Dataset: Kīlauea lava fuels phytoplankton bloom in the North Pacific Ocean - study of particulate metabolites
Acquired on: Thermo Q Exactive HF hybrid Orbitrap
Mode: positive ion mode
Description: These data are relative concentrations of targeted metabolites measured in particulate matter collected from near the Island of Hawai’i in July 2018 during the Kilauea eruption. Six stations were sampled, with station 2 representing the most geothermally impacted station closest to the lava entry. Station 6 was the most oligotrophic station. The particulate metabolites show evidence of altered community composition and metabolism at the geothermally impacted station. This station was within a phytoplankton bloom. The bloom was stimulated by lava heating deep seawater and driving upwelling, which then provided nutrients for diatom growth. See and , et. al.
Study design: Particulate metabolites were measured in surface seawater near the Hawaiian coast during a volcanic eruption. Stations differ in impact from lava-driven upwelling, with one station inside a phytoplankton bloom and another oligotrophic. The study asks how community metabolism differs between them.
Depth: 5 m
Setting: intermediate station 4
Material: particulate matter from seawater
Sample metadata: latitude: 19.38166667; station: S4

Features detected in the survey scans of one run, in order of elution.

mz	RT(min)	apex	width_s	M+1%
286.0189	0.92	1.6e5	2	-
184.0968	0.92	1.6e5	2	-
255.0210	0.92	1.5e5	1	-
267.9613	0.92	1.4e5	1	-
332.9487	0.92	1.2e5	1	-
154.0265	0.92	1.2e5	1	-
171.1379	0.92	1.0e5	25	-
238.0422	0.92	1.0e5	1	-
110.5219	0.92	1.0e5	2	-
251.0293	0.92	9.8e4	1	-
206.8939	0.92	7.7e4	10	-
288.2029	0.92	3.9e5	3	-
286.1419	0.92	2.0e5	1	-
224.0778	0.92	1.9e5	2	-
241.1546	0.92	1.8e5	3	-
113.0349	0.92	1.6e5	2	-
199.1693	0.92	8.8e4	52	-
172.1695	0.92	8.8e4	1	-
172.0968	0.92	8.7e4	1	-
307.1264	0.93	3.9e5	2	-
292.7850	0.93	1.3e5	6	-
186.1489	0.93	9.1e4	1	-
208.1002	0.93	2.2e5	2	-
212.0529	0.93	1.3e5	3	-
180.5745	0.93	8.7e4	3	-
231.8747	0.93	7.7e4	15	-
110.0604	0.93	7.2e4	25	-
280.9932	0.93	6.7e4	30	-
120.0238	0.94	5.3e5	1	-
233.0996	0.94	4.1e5	2	-
313.9105	0.94	1.1e5	13	-
164.0705	0.94	1.1e5	2	-
272.9615	0.94	8.8e4	16	-
275.8529	0.94	6.7e4	4	-
297.9329	0.94	6.6e4	9	-
194.8783	0.94	5.9e4	8	-
101.0281	0.94	5.2e4	6	-
198.1488	0.95	1.7e5	2	-
361.1606	0.95	1.4e5	2	-
270.8692	0.95	9.5e4	7	-
232.8293	0.95	7.5e4	7	-
142.0098	0.95	6.5e4	6	-
496.0864	0.95	6.3e4	1	-
237.9196	0.95	6.2e4	19	-
154.9802	0.95	5.3e4	6	-
144.0043	0.95	5.3e4	8	-
330.8629	0.95	5.2e4	2	-
414.1621	0.95	7.5e5	2	17
450.1389	0.95	5.0e5	2	17
238.0935	0.95	4.6e5	2	-
438.1599	0.95	3.8e5	2	-
436.1443	0.95	3.6e5	2	-
240.1091	0.95	1.7e5	4	-
323.0911	0.95	1.3e5	25	-
250.8038	0.95	9.4e4	7	-
267.1815	0.95	8.6e4	2	-
95.5460	0.95	8.3e4	18	-
163.0186	0.95	7.8e4	5	-
140.5337	0.95	7.7e4	13	-
336.8595	0.95	7.6e4	7	-
352.8448	0.95	7.5e4	8	-
162.0022	0.95	5.8e4	7	-
232.9081	0.95	5.4e4	3	-
192.8813	0.95	5.0e4	5	-
94.5462	0.96	4.3e5	5	-
284.8497	0.96	8.5e4	11	-
204.9950	0.96	8.0e4	12	-
494.0888	0.96	7.9e4	1	-
239.9167	0.96	7.5e4	7	-
310.1763	0.96	7.5e4	2	-
204.9570	0.96	7.4e4	15	-
126.0414	0.96	6.8e4	24	-
340.7934	0.96	6.7e4	2	-
220.9345	0.96	6.5e4	33	-
314.7794	0.96	6.3e4	6	-
120.0238	0.96	5.3e5	1	-
247.1289	0.96	2.6e5	6	-
233.1244	0.96	1.5e5	2	-
193.0679	0.96	1.2e5	2	-
201.0655	0.96	9.7e4	2	-
279.0899	0.96	7.9e4	2	-
233.8717	0.96	7.6e4	11	-
144.9344	0.96	6.3e4	6	-
169.5637	0.96	5.6e4	6	-
255.9441	0.96	5.4e4	5	-
179.0679	0.96	5.3e4	4	-
286.9419	0.96	5.2e4	8	-
152.9472	0.96	5.1e4	29	-
170.9608	0.96	5.0e4	4	-
202.9972	0.97	5.7e5	33	-
262.9327	0.97	1.2e5	19	-
374.2036	0.97	9.7e4	2	-
214.9427	0.97	8.8e4	22	-
262.9127	0.97	6.0e4	28	-
129.0533	0.97	4.9e4	2	-
198.0622	0.97	6.6e5	2	-
203.1391	0.97	3.1e5	4	-
197.1223	0.97	2.5e5	2	-
182.5901	0.97	2.0e5	3	-
301.1395	0.97	1.8e5	2	-
299.1603	0.97	1.6e5	2	-
281.0745	0.97	1.0e5	2	-
148.0726	0.97	1.0e5	1	-
183.0364	0.97	9.1e4	14	-
344.2182	0.97	8.1e4	4	-
364.1728	0.97	7.7e4	2	-
309.9391	0.97	6.2e4	15	-
248.9525	0.97	5.6e4	4	-
111.0124	0.97	4.9e4	2	-
123.0440	0.98	7.7e5	2	-
119.0494	0.98	4.2e5	2	-
147.0441	0.98	3.4e5	2	-
202.0336	0.98	3.0e5	2	-
91.0547	0.98	2.4e5	3	-
226.0451	0.98	1.9e5	2	-
160.9821	0.98	1.9e5	2	-
194.0594	0.98	1.0e5	12	-
266.0336	0.98	9.9e4	2	-
121.0650	0.98	8.4e4	4	-
255.9875	0.98	5.4e4	6	-
166.0724	0.98	3.9e5	2	-
317.1708	0.98	2.5e5	2	-
331.1863	0.98	1.8e5	2	-
185.1649	0.98	1.3e5	2	-
229.1548	0.98	9.7e4	2	-
177.0509	0.98	8.5e4	3	-
203.9980	0.98	7.7e4	13	-
252.0455	0.98	6.4e4	6	-
210.8558	0.98	5.2e4	4	-
336.1653	0.99	3.5e5	3	-
122.0601	0.99	2.4e5	1	-
223.0966	0.99	1.0e5	11	-
213.0774	0.99	7.2e4	22	-
186.1489	0.99	7.2e4	2	-
257.9772	0.99	5.2e4	41	-
143.0679	0.99	5.7e5	2	-
379.1477	0.99	3.8e5	3	24
329.1708	0.99	3.2e5	3	-
194.1393	0.99	1.4e5	3	-
180.5747	0.99	1.1e5	12	-
401.1297	0.99	1.1e5	2	-
92.5228	0.99	8.3e4	30	-
119.0359	0.99	6.5e4	21	-
391.2843	0.99	5.6e4	3	-
120.0810	0.99	5.0e4	2	-
217.1547	1.00	3.0e5	2	-
221.0077	1.00	2.3e5	32	-
110.5220	1.00	1.3e5	4	-
332.9551	1.00	1.0e5	19	-
101.0533	1.00	8.0e4	11	-
197.9925	1.00	7.8e4	131	-
354.0888	1.00	7.3e4	18	-
198.1488	1.00	6.0e4	2	-
218.1387	1.00	8.3e5	2	11
94.5467	1.00	4.3e5	5	-
262.0496	1.00	2.9e5	37	-
142.0542	1.00	1.2e5	18	-
196.1333	1.00	9.2e4	4	-
208.6345	1.00	7.3e4	3	-
382.1833	1.00	6.7e4	2	-
222.9197	1.00	6.6e4	17	-
234.9471	1.00	6.0e4	75	-
161.5973	1.00	5.8e4	2	-
128.0707	1.00	5.2e4	3	-
213.0735	1.00	4.8e4	4	-
142.0518	1.01	3.7e5	18	-
115.9577	1.01	1.2e5	237	-
147.9897	1.01	8.0e4	26	-
106.0655	1.01	5.5e4	36	-
104.9082	1.01	4.8e4	4	-
348.0703	1.01	4.7e4	2	-
285.6462	1.01	3.6e5	3	-
218.9747	1.01	3.3e5	122	-
244.0238	1.01	2.6e5	21	-
174.1489	1.01	1.4e5	3	-
338.1822	1.01	1.2e5	2	-
165.0703	1.01	1.1e5	18	-
93.0452	1.01	9.9e4	1	-
344.0653	1.01	9.5e4	2	-
296.0709	1.01	9.2e4	2	-
99.0141	1.01	6.5e4	13	-
298.0687	1.01	5.6e4	1	-
100.1125	1.02	7.1e5	3	-
175.0787	1.02	4.5e5	2	-
294.0738	1.02	2.6e5	2	-
259.1050	1.02	1.4e5	2	-
261.1446	1.02	1.3e5	4	-
261.1099	1.02	1.2e5	2	-
195.9588	1.02	1.1e5	56	-
340.0535	1.02	1.1e5	2	-
366.1886	1.02	1.1e5	2	-
235.9068	1.02	9.5e4	28	-
186.1125	1.02	8.5e4	2	-
328.0878	1.02	8.2e4	1	-
200.8770	1.02	6.6e4	9	-
170.0965	1.02	5.7e4	5	-
257.8887	1.02	5.4e4	5	-
168.9606	1.02	5.1e4	4	-
295.0959	1.02	4.9e4	2	-
148.5224	1.02	4.6e4	2	-
